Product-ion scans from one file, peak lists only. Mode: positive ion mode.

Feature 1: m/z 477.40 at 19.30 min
**abundant (above 33% of base peak)** 460.2861 459.2296 458.2314 387.2008
**less abundant (8-33%)** 468.5457 447.2202 445.9692 433.1353 432.1982 431.1684 430.0856 412.4617 405.0345 388.2850 365.2871 362.2925 361.2736 360.2045 359.2549 348.1684 347.2538 346.1865 330.1232 329.1358 316.2886 305.1069 195.0172 192.7807

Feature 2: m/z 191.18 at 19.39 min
**abundant (above 33% of base peak)** 174.0004 173.0984 123.0118
**less abundant (8-33%)** 175.0987 172.1729 146.0681
**low abundance (below 8%)** 181.1882 147.8522 74.0218 63.0789

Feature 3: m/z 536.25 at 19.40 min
**abundant (above 33% of base peak)** 526.4244 519.1425 518.2404 517.1680 418.2437 262.0789 194.1381 193.1091 192.1476
**less abundant (8-33%)** 527.3927 505.1316 492.2881 491.3261 475.2000 452.2158 445.2377 437.1489 420.4898 416.2723 415.2237 408.3435 407.3262 405.2880 389.0178 388.0567 374.2401 373.2418 371.2249

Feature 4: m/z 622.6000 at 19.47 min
**abundant (above 33% of base peak)** 605.1010 604.2170 603.2237 436.9920 430.8860 414.9562
**less abundant (8-33%)** 612.5490 606.0461 593.5214 591.3837 579.4509 578.4042 577.3950 561.1575 532.3015 509.4935 508.3296 507.3597 506.3425 504.2809 493.3126 490.2648 463.1401 459.2605 452.9957 416.1165 262.0704 246.0684

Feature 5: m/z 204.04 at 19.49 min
**abundant (above 33% of base peak)** 186.0735 185.1073 183.0704 158.1133 143.1329 136.1358
**less abundant (8-33%)** 191.9579 175.2065 174.2176 172.1684 160.0611 157.0566 148.1508 144.1175 132.1321 130.1430 112.1263
**low abundance (below 8%)** 169.0924 167.9948 167.2090 161.1239 145.0033 133.1450 131.1735 117.0219 114.0858 87.0232 83.0869

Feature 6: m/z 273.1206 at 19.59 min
**abundant (above 33% of base peak)** 158.1817 157.1189 156.1273
**less abundant (8-33%)** 256.1132 186.1088
**low abundance (below 8%)** 257.1164 229.1293 228.1483 185.1692 118.1180

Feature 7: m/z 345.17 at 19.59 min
**abundant (above 33% of base peak)** 336.1221 328.1922 327.1550 326.1406 257.2102 246.1621 229.2686 228.0880 197.0493 158.1877
**less abundant (8-33%)** 329.3589 301.1698 300.1750 286.1938 285.2831 284.2180 264.2430 262.0127 256.1224 255.1556 254.1098 243.2491 230.1168 224.1844 214.1572 192.1752 180.1827 156.1044

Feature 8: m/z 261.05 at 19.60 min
**abundant (above 33% of base peak)** 244.2256 243.1086 242.0868 173.1455
**less abundant (8-33%)** 217.1351 215.1428 189.1314
**low abundance (below 8%)** 251.1801 227.1587 225.1340 224.2785 216.1011 214.2070 201.1645 198.2551 196.0597 193.8655 193.1503 192.1870 187.2106 174.1663 170.1311 156.0947 141.1750 140.1664 84.1163

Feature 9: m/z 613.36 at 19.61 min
**abundant (above 33% of base peak)** 603.5664 602.3031 601.5051 596.2422 595.2644 594.4816 593.7554 582.3077 569.2209 568.3206 564.6515 550.0804 542.2559
**less abundant (8-33%)** 599.5013 597.4982 592.6906 584.3433 571.0097 555.8098 551.3236 527.3827 499.6992 497.2889 484.2968 481.2802 465.5621 459.1086 450.3676

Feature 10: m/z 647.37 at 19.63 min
**abundant (above 33% of base peak)** 630.3884 629.3179 628.4741
**less abundant (8-33%)** 638.2106 637.2061 616.4735 612.3815 604.3661 603.4805 602.5930 600.5018 589.1370 588.3345 586.3881 585.4993 584.3209 580.8505 531.2870 529.3152 527.1458 526.2620 519.3681 518.1437 500.2172 499.1933 456.0496 455.2689 304.0801

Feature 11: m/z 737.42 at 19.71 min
**abundant (above 33% of base peak)** 720.3824 719.4659 718.4458
**less abundant (8-33%)** 728.3412 727.2322 714.7740 707.3588 701.2745 694.3738 693.4063 692.3344 676.4955 675.5072 624.3482 623.3810 622.4912 621.3743 620.3256 619.3502 608.2497 607.2095 606.1677 591.3206 590.2775 589.5896 580.7479 552.1311 551.2839

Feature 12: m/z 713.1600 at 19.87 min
**abundant (above 33% of base peak)** 696.4278 695.3115 694.3878 693.5354 543.3121 527.2959
**less abundant (8-33%)** 690.2081 682.2554 680.9037 669.3813 668.4497 640.2863 639.1066 622.3742 600.6007 599.3790 598.3502 596.4054 592.2974 584.4897 583.5017 582.4861 581.2277 575.9711 567.1754 566.2289 565.2917 370.3593

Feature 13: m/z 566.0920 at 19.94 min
**abundant (above 33% of base peak)** 549.2857 548.3063 547.3039 446.1865 224.1097
**less abundant (8-33%)** 556.0713 550.2607 538.4937 531.5997 522.3899 521.1910 506.2002 505.3541 499.3714 494.4171 483.1912 476.4420 452.4315 448.3529 445.1772 437.1908 436.1007 420.1956 419.4781 417.9270 398.1355 384.3111 223.0588

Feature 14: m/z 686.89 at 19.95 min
**abundant (above 33% of base peak)** 670.3628 669.3225 668.3546 667.3274 642.3177 641.2555 539.2398
**less abundant (8-33%)** 678.9471 677.7173 676.8455 651.2902 650.3187 643.3558 613.2138 612.1406 586.4572 585.5063 573.3463 570.4163 569.2534 568.3369 558.3844 555.5081 554.5514 540.2210 538.2661 515.5161 344.0976

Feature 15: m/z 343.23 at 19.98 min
**abundant (above 33% of base peak)** 326.1784 325.2484 324.1291 197.0438 180.1271 162.1062 156.1801
**less abundant (8-33%)** 307.2412 306.1822 299.1233 298.1923 297.1864 284.1808 283.1433 254.1216 252.0663 230.1284 229.2493 140.0711
**low abundance (below 8%)** 327.1037 296.1385 269.0645 253.0671 228.1869 227.1131 213.2051 211.1972 158.1764

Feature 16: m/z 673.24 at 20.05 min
**abundant (above 33% of base peak)** 656.1992 655.3064 654.2521
**less abundant (8-33%)** 663.1622 644.3740 643.2392 642.2214 630.4438 629.3285 628.2567 614.3126 613.2428 612.5217 598.1118 584.0425 559.2761 557.3223 544.3049 543.1889 541.2222 527.1352 526.1875 525.2399 511.3324 510.2636 509.0621 488.2911 483.1775

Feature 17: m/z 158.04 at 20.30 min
**abundant (above 33% of base peak)** 114.0651 113.0760
**less abundant (8-33%)** 112.0399
**low abundance (below 8%)** 115.1080 99.0433 98.0224 96.9501

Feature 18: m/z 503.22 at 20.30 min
**abundant (above 33% of base peak)** 494.1143 493.1677 486.3418 485.2663 484.2702
**less abundant (8-33%)** 467.2887 459.2718 458.2101 445.5423 438.3583 429.9146 414.1324 413.2131 412.1906 386.3790 385.3215 384.2262 383.0682 382.1508 375.1922 374.1924 373.2420 372.2955 371.0368 366.1194 356.3038 338.2755 156.1672

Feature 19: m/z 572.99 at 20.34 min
**abundant (above 33% of base peak)** 563.0549 556.0949 555.1302 554.2330 511.9937 452.1325 230.1412
**less abundant (8-33%)** 543.2151 530.3981 529.1974 527.8651 513.0442 500.7922 482.2560 472.2819 457.4141 444.4282 443.2228 441.4072 431.0756 426.2688 425.4649 410.2724 392.0206 313.2928
**low abundance (below 8%)** 429.9981 415.0555 404.0680

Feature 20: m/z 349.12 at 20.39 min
**abundant (above 33% of base peak)** 331.1418 330.1681
**less abundant (8-33%)** 339.2920 332.1621 305.1006 304.2638 302.2815 301.1650 289.1107 288.1823 260.1423 259.1018 258.1232 253.1562 231.2760 230.2492 229.1398 228.2301 136.0811
**low abundance (below 8%)** 340.0073 303.1991 290.1159 264.0219 257.2885 248.1890 234.1093 207.1256 158.1299

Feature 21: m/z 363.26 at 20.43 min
**abundant (above 33% of base peak)** 246.2287 156.1969 118.1025
**less abundant (8-33%)** 346.1393 345.2302 344.2135 304.1517 281.2402 273.1614 272.2280 245.1665 230.1320 216.0150
**low abundance (below 8%)** 354.4328 353.1901 319.0337 317.9979 303.1909 302.2604 291.0625 275.1603 274.2811 259.2590 248.0838 231.0868 214.0132 210.1625 200.0797

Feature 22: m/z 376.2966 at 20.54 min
**abundant (above 33% of base peak)** 359.1857 358.2198 357.2376 230.0081
**less abundant (8-33%)** 360.2215 332.2040 316.2941 287.2009 286.2450 285.2131 258.2371 248.0905 246.1744 245.2003 229.1233 213.1180 207.1129
**low abundance (below 8%)** 367.1676 353.9395 331.2392 330.2852 329.1707 308.0139 260.2505 259.2807 244.2683 214.0730 208.1512

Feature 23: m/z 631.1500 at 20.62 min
**abundant (above 33% of base peak)** 614.3071 613.3278 612.3160 587.1487
**less abundant (8-33%)** 621.4960 620.8082 601.3550 600.3116 596.3703 595.3192 586.0322 573.9988 571.2219 570.3457 557.1090 541.4547 519.1157 518.2205 517.3132 515.2979 511.2796 502.3513 499.1213 494.2702 484.3546 483.4242 475.4009 447.1083

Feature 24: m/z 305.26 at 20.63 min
**abundant (above 33% of base peak)** 287.1695 245.1528 188.2402 118.1199
**less abundant (8-33%)** 288.2380 286.1429 260.2501 246.2011 244.1738 217.1008 216.1322 215.1329 214.1003
**low abundance (below 8%)** 262.1584 261.2233 259.2335 258.1383 240.2060 233.1361 232.0902 204.1783 202.1538 201.1761 176.1290 175.1977 174.2159 158.0699 140.1639

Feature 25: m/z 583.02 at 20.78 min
**abundant (above 33% of base peak)** 566.1304 565.2438 564.2251
**less abundant (8-33%)** 574.1339 573.2798 570.2391 548.3023 539.0621 538.1890 525.2179 514.3845 511.2395 493.2624 483.8129 469.3419 468.5648 467.3253 463.2504 462.1421 454.5457 451.4342 436.2296 435.2789 421.2174 420.1548 415.0488 414.0504 398.1400

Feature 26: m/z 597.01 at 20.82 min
**abundant (above 33% of base peak)** 588.0593 580.1934 579.3090 578.2882 450.1862
**less abundant (8-33%)** 587.2151 562.3483 553.2589 552.1755 549.9846 538.2013 537.1881 536.0752 535.3552 523.6186 522.6021 506.3554 482.3913 480.4223 476.5674 469.2610 468.1791 467.3292 466.2861 465.2785 449.2660 435.2664 431.1492

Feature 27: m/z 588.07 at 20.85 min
**abundant (above 33% of base peak)** 571.0361 570.1628 569.1705 245.9992
**less abundant (8-33%)** 579.0245 578.2758 557.4260 552.3038 545.1429 543.2424 529.1671 528.1855 527.1929 525.6028 513.4378 497.9906 488.0840 472.2755 468.1684 467.2736 459.3443 458.2449 456.0211 440.3039 425.7954 419.1657 403.9430 244.8799

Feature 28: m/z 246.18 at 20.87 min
**abundant (above 33% of base peak)** 229.2535 199.1202
**less abundant (8-33%)** 228.1406 189.2393 175.0951 172.2032 146.1905 129.1389
**low abundance (below 8%)** 230.1691 227.1710 211.1940 200.1214 158.1308 157.0958

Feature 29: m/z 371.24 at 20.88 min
**abundant (above 33% of base peak)** 254.2661
**less abundant (8-33%)** 353.1528 352.2032 224.0620
**low abundance (below 8%)** 362.3960 361.4429 354.2295 326.2721 298.0743 297.0187 282.1280 281.0786 280.1296 270.1574 269.1323 258.1625 255.9345 250.1299 242.1942 241.2505 240.1963 208.0960 192.1031

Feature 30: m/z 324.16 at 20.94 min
**abundant (above 33% of base peak)** 307.0893 306.0884 305.1569 281.1606 233.0507 156.1272
**less abundant (8-33%)** 314.9407 314.2540 293.2724 288.2955 280.1860 279.1435 278.2190 277.1192 264.2122 252.2549 249.0151 235.1858 234.1145 224.1217 209.1554 208.1880 194.1070 193.1055 140.1612
**low abundance (below 8%)** 308.2666 263.0515 236.2217

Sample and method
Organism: Bacillus
MS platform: LTQ FT
Preparation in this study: Bacterial colonies on agar sampled directly by nanospray desorption electrospray ionisation (nanoDESI) MS/MS on an LTQ FT instrument.
Method: nanoDESI LTQ FT
Material: bacterial colony
Title: MS/MS networking guided analysis of molecule and gene cluster families - Figure 1
